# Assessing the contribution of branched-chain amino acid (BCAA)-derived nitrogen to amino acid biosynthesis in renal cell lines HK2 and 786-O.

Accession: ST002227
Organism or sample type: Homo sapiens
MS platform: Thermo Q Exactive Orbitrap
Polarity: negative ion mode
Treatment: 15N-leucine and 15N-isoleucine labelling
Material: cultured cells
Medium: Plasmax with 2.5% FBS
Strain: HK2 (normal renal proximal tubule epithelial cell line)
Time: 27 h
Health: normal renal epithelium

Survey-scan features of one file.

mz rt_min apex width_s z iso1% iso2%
115.003 18.05 5.7e4 9 - - -
93.001 18.07 2.9e5 194 - - -
75.008 18.07 5.9e4 9 - - -
121.029 18.09 6.6e5 86 - - -
100.982 18.09 1.1e5 19 - - -
160.936 18.09 6.4e4 21 - - -
134.985 18.11 1.4e5 74 - - -
200.932 18.11 9.7e4 57 - - -
100.996 18.11 7.4e4 15 - - -
734.732 18.13 6.2e4 11 - - -
130.963 18.15 7.4e4 50 - - -
129.092 18.17 5.7e5 9 - - -
125.900 18.17 2.4e5 20 - - -
96.977 18.17 1.9e5 37 - - -
140.965 18.17 1.5e5 71 - - -
115.003 18.17 7.0e4 19 - - -
367.881 18.22 1.1e5 29 - - -
564.791 18.22 6.7e4 19 - - -
484.849 18.22 5.8e4 27 - - -
105.936 18.24 7.7e5 13 - - -
96.988 18.24 2.8e5 18 - - -
612.795 18.24 1.1e5 33 - - -
372.860 18.24 7.2e4 10 - - -
425.842 18.24 6.4e4 11 - - -
156.951 18.28 1.2e5 9 - - -
139.975 18.30 4.6e5 10 - - -
125.899 18.30 2.1e5 22 - - -
347.885 18.30 1.3e5 33 - - -
219.164 18.30 7.5e4 20 - - -
129.092 18.32 5.5e5 5 - - -
364.873 18.32 7.7e4 47 - - -
417.855 18.32 6.4e4 41 - - -
101.981 18.34 2.5e5 104 - - -
100.996 18.34 6.8e4 15 - - -
85.029 18.36 2.5e5 65 - - -
178.975 18.36 6.6e4 60 - - -
311.891 18.41 7.4e4 65 - - -
160.849 18.43 6.0e4 43 - - -
125.900 18.45 2.1e5 31 - - -
344.876 18.45 1.0e5 59 - - -
95.985 18.47 2.5e5 27 - - -
102.056 18.47 2.0e5 61 - - -
76.970 18.47 1.7e5 24 - - -
142.050 18.47 6.4e4 39 - - -
157.123 18.49 9.3e5 15 - - -
105.936 18.49 6.8e5 6 - - -
80.012 18.53 5.9e5 8 - - -
397.858 18.53 8.7e4 40 - - -
405.845 18.53 7.4e4 55 - - -
219.164 18.53 7.1e4 45 - - -
450.841 18.53 5.9e4 36 - - -
172.957 18.58 9.6e5 15 - - -
95.980 18.58 2.6e5 56 - - -
120.972 18.58 2.6e5 57 - - -
145.123 18.60 1.9e5 170 - - -
606.778 18.60 5.6e4 38 - - -
129.092 18.70 5.4e5 23 - - -
115.003 18.70 7.1e4 24 - - -
157.123 18.73 9.6e5 8 - - -
96.960 18.73 8.8e4 206 - - -
129.092 18.77 5.6e5 15 - - -
118.918 18.79 7.4e4 21 - - -
78.959 18.81 1.1e5 135 - - -
166.957 18.83 4.8e5 24 - - -
85.029 18.94 2.3e5 50 - - -
125.900 18.96 1.7e5 9 - - -
134.961 18.98 2.4e5 71 - - -
96.977 18.98 2.2e5 133 - - -
102.056 18.98 2.1e5 32 - - -
500.813 19.00 8.3e4 75 - - -
80.965 19.02 1.4e5 154 - - -
125.900 19.05 1.6e5 18 - - -
117.928 19.09 2.3e5 46 - - -
129.092 19.11 5.5e5 16 - - -
157.123 19.13 8.6e5 31 - - -
272.883 19.17 2.6e5 85 - - -
115.003 19.22 8.1e4 10 - - -
95.980 19.26 2.9e5 216 - - -
146.965 19.31 7.3e5 40 - - -
80.917 19.31 2.0e5 67 - - -
125.900 19.35 1.6e5 30 - - -
172.957 19.37 1.0e6 19 - - -
129.092 19.39 4.9e5 14 - - -
105.936 19.41 5.5e5 49 - - -
84.009 19.44 5.6e5 81 - - -
361.864 19.44 6.2e4 61 - - -
157.123 19.46 8.7e5 18 - - -
98.024 19.46 2.3e5 10 - - -
219.164 19.46 7.4e4 190 - - -
115.003 19.50 7.9e4 16 - - -
117.928 19.52 1.9e5 18 - - -
134.961 19.54 2.8e5 71 - - -
129.092 19.57 5.4e5 10 - - -
98.024 19.57 2.3e5 10 - - -
308.882 19.57 7.9e4 171 - - -
115.003 19.61 7.9e4 8 - - -
157.123 19.67 8.7e5 27 - - -
76.970 19.67 1.8e5 23 - - -
121.029 19.70 6.3e5 41 - - -
144.975 19.72 7.4e5 19 - - -
117.928 19.72 2.1e5 16 - - -
116.959 19.72 1.8e5 99 - - -
129.055 19.72 1.8e5 208 - - -
152.927 19.72 7.0e4 159 - - -
288.886 19.74 9.8e4 296 - - -
115.003 19.74 8.0e4 45 - - -
172.957 19.76 1.0e6 55 - - -
76.970 19.76 1.8e5 26 - - -
129.092 19.78 5.4e5 14 - - -
255.900 19.78 6.3e4 141 - - -
123.902 19.82 4.0e5 9 - - -
85.029 19.82 2.2e5 32 - - -
125.900 19.85 1.6e5 17 - - -
195.905 19.87 6.8e5 83 1 9 3
117.928 19.87 3.0e5 9 - - -
192.911 19.87 2.1e5 98 - - -
196.903 19.87 1.6e5 94 - - -
114.934 19.87 1.3e5 110 - - -
80.917 19.89 2.1e5 44 - - -
144.975 19.91 6.8e5 18 - - -
123.902 20.06 4.2e5 14 - - -
125.900 20.06 1.4e5 10 - - -
129.092 20.15 5.2e5 23 - - -
117.928 20.17 2.0e5 18 - - -
125.900 20.19 1.4e5 8 - - -
85.029 20.21 2.0e5 14 - - -
105.936 20.25 5.1e5 23 - - -
123.902 20.25 4.2e5 26 - - -
125.900 20.30 1.3e5 12 - - -
118.009 20.30 1.3e5 232 - - -
130.051 20.34 7.9e4 241 - - -
107.934 20.38 2.1e5 31 - - -
157.123 20.40 8.5e5 23 - - -
134.961 20.47 2.6e5 18 - - -
98.024 20.47 2.3e5 54 - - -
76.970 20.47 1.8e5 17 - - -
190.918 20.47 9.3e4 141 - - -
168.961 20.49 1.2e5 120 - - -
388.833 20.49 6.7e4 125 - - -
156.943 20.51 9.4e5 28 - - -
157.123 20.51 8.7e5 5 - - -
125.900 20.51 1.5e5 18 - - -
144.975 20.53 6.6e5 13 - - -
120.972 20.53 4.0e5 154 - - -
99.926 20.53 1.1e5 162 - - -
118.927 20.53 6.9e4 57 - - -
129.092 20.58 5.3e5 5 - - -
165.019 20.60 2.4e5 226 - - -
172.957 20.64 8.6e5 9 - - -
115.040 20.64 2.1e5 397 - - -
134.961 20.66 2.7e5 48 - - -
76.970 20.66 1.5e5 5 - - -
105.936 20.75 4.2e5 14 - - -
85.029 20.75 2.2e5 35 1 7 -
125.900 20.75 1.3e5 8 - - -
129.092 20.77 5.4e5 13 - - -
164.939 20.77 9.9e4 131 - - -
156.943 20.79 9.5e5 28 - - -
76.970 20.79 1.6e5 12 - - -
115.003 20.81 7.8e4 27 - - -
262.144 20.81 6.8e4 70 - - -
172.970 20.86 1.8e5 167 - - -
191.019 20.86 1.5e5 199 - - -
256.890 20.86 1.2e5 134 - - -
322.861 20.86 6.8e4 116 - - -
94.964 20.88 1.3e5 199 - - -
154.959 20.88 7.6e4 163 - - -
115.003 20.92 7.3e4 58 - - -
144.975 20.97 5.8e5 24 - - -
129.092 20.97 5.1e5 8 - - -
117.928 20.97 3.0e5 26 - - -
125.900 20.97 1.4e5 9 - - -
98.024 20.99 2.5e5 21 - - -
96.977 20.99 1.9e5 207 - - -
172.957 21.01 9.9e5 21 - - -
76.970 21.03 1.8e5 23 - - -
125.900 21.03 1.3e5 7 - - -
80.917 21.14 2.3e5 19 - - -
129.092 21.16 5.3e5 13 - - -
85.029 21.16 2.4e5 41 - - -
78.919 21.16 2.0e5 165 - - -
80.917 21.22 2.3e5 18 - - -
121.029 21.24 6.6e5 105 - - -
144.975 21.26 5.3e5 30 - - -
140.919 21.26 1.9e5 210 - - -
98.024 21.31 2.4e5 5 - - -
235.121 21.33 8.9e4 23 - - -
76.970 21.35 1.7e5 12 - - -
98.024 21.48 2.4e5 29 1 4 -
142.917 21.50 1.8e5 209 - - -
156.943 21.55 4.1e5 8 - - -
76.970 21.55 1.7e5 13 - - -
163.896 21.55 6.9e4 86 - - -
129.092 21.57 5.6e5 26 - - -
78.919 21.63 2.1e5 83 - - -
85.029 21.66 2.2e5 35 - - -
116.934 21.68 1.0e5 21 - - -
144.975 21.72 1.0e6 8 - - -
195.905 21.72 1.0e6 5 1 8 -
184.967 21.72 1.0e6 5 - - -
157.123 21.72 9.2e5 79 - - -
94.993 21.72 8.3e5 25 - - -
117.928 21.72 6.0e5 5 - - -
272.883 21.72 5.8e5 5 - - -
103.999 21.72 5.6e5 5 - - -
166.957 21.72 5.2e5 5 - - -
156.943 21.72 5.0e5 17 - - -
140.978 21.72 3.9e5 5 - - -
248.973 21.72 3.8e5 34 - - -
192.911 21.72 3.4e5 5 - - -
143.915 21.72 3.1e5 5 - - -
114.934 21.72 3.0e5 5 - - -
196.903 21.72 2.5e5 5 - - -
118.927 21.72 1.3e5 8 - - -
204.913 21.72 1.3e5 5 - - -
160.949 21.72 1.2e5 6 - - -
273.882 21.72 1.2e5 5 - - -
139.975 21.72 9.3e4 5 - - -
182.931 21.72 7.2e4 5 - - -
205.159 21.78 3.3e5 26 1 16 -
146.024 21.78 1.9e5 83 - - -
129.092 21.81 5.6e5 26 - - -
107.934 21.83 5.8e5 44 - - -
98.024 21.87 2.4e5 14 - - -
107.934 21.90 5.0e5 7 - - -
157.123 21.94 9.4e5 7 - - -
80.917 21.96 2.1e5 10 - - -
361.864 21.98 5.8e4 96 - - -
107.934 22.00 5.2e5 13 - - -
76.970 22.00 1.5e5 16 - - -
291.895 22.00 1.1e5 171 - - -
96.969 22.07 4.6e5 18 - - -
219.164 22.14 8.8e4 167 - - -
129.092 22.18 5.3e5 9 - - -
94.993 22.18 5.2e5 9 - - -
145.123 22.18 2.0e5 79 - - -
156.943 22.22 3.4e5 128 - - -
76.970 22.28 1.6e5 18 - - -
118.918 22.31 1.1e5 12 - - -
157.123 22.37 9.4e5 45 - - -
144.975 22.37 5.3e5 33 - - -
417.855 22.39 6.8e4 100 - - -
116.928 22.44 3.7e5 18 - - -
107.934 22.46 5.6e5 23 - - -
84.009 22.52 5.1e5 238 - - -
76.970 22.57 1.5e5 10 - - -
144.975 22.59 4.7e5 10 - - -
447.832 22.59 6.1e4 61 - - -
94.993 22.61 3.4e5 10 - - -
145.123 22.61 1.9e5 57 - - -
414.846 22.65 5.7e4 119 - - -
125.900 22.67 2.7e5 117 - - -
341.868 22.69 7.2e4 268 - - -
95.980 22.72 2.4e5 62 - - -
85.029 22.74 2.5e5 48 - - -
311.891 22.74 8.6e4 141 - - -
129.092 22.78 5.8e5 19 - - -
118.918 22.98 9.3e4 5 - - -
94.993 23.02 2.7e5 5 - - -
85.029 23.02 2.4e5 47 - - -
116.928 23.04 3.3e5 14 - - -
94.993 23.10 2.4e5 6 - - -
144.975 23.12 5.0e5 6 - - -
129.092 23.21 5.7e5 19 - - -
118.918 23.21 7.0e4 13 - - -
125.900 23.25 2.4e5 14 - - -
157.123 23.28 9.7e5 10 - - -
123.902 23.28 7.6e5 212 - - -
107.934 23.28 5.9e5 22 - - -
76.970 23.30 1.5e5 13 - - -
76.970 23.43 1.6e5 12 - - -
364.873 23.43 8.5e4 175 - - -
450.841 23.43 6.5e4 89 - - -
144.975 23.45 4.8e5 29 - - -
157.123 23.47 9.1e5 17 - - -
146.965 23.47 7.9e5 17 - - -
114.936 23.52 2.1e5 136 - - -
125.900 23.56 2.8e5 92 - - -
367.881 23.56 5.9e4 44 - - -
129.092 23.58 5.7e5 27 - - -
157.123 23.67 9.5e5 5 - - -
95.980 23.69 2.3e5 35 - - -
107.934 23.75 6.4e5 34 - - -
129.092 23.75 5.7e5 17 - - -
144.975 23.75 4.9e5 28 - - -
90.971 23.84 9.8e5 40 - - -
157.123 23.84 9.6e5 12 - - -
94.993 23.86 1.5e5 9 - - -
76.970 23.95 1.4e5 5 - - -
85.029 23.97 2.3e5 19 - - -
144.975 23.99 4.7e5 13 - - -
145.123 24.03 1.9e5 53 - - -
129.092 24.05 5.8e5 19 - - -
138.019 24.08 5.1e5 170 - - -
103.999 24.08 2.8e5 90 - - -
76.970 24.08 1.4e5 13 - - -
85.029 24.12 2.4e5 30 - - -
157.123 24.14 9.4e5 28 - - -
103.999 24.18 2.8e5 9 - - -
144.975 24.20 4.7e5 23 - - -
94.993 24.25 1.4e5 22 - - -
76.970 24.27 1.5e5 39 - - -
96.977 24.35 1.7e5 31 - - -
129.092 24.42 5.5e5 12 - - -
157.123 24.44 9.3e5 9 - - -
103.999 24.44 2.9e5 5 - - -
114.936 24.44 2.3e5 49 - - -
90.971 24.48 7.8e5 9 - - -
157.123 24.61 9.2e5 9 - - -
90.971 24.63 7.5e5 12 - - -
95.980 24.63 2.2e5 12 - - -
85.029 24.70 2.3e5 9 - - -
103.999 24.74 2.9e5 18 - - -
129.092 24.81 5.3e5 12 - - -
85.029 24.81 2.4e5 12 - - -
103.999 24.83 3.6e5 5 - - -
95.980 24.83 2.1e5 10 - - -
144.975 24.85 4.5e5 9 - - -
157.123 24.87 9.4e5 14 - - -
94.993 24.89 1.0e5 10 - - -
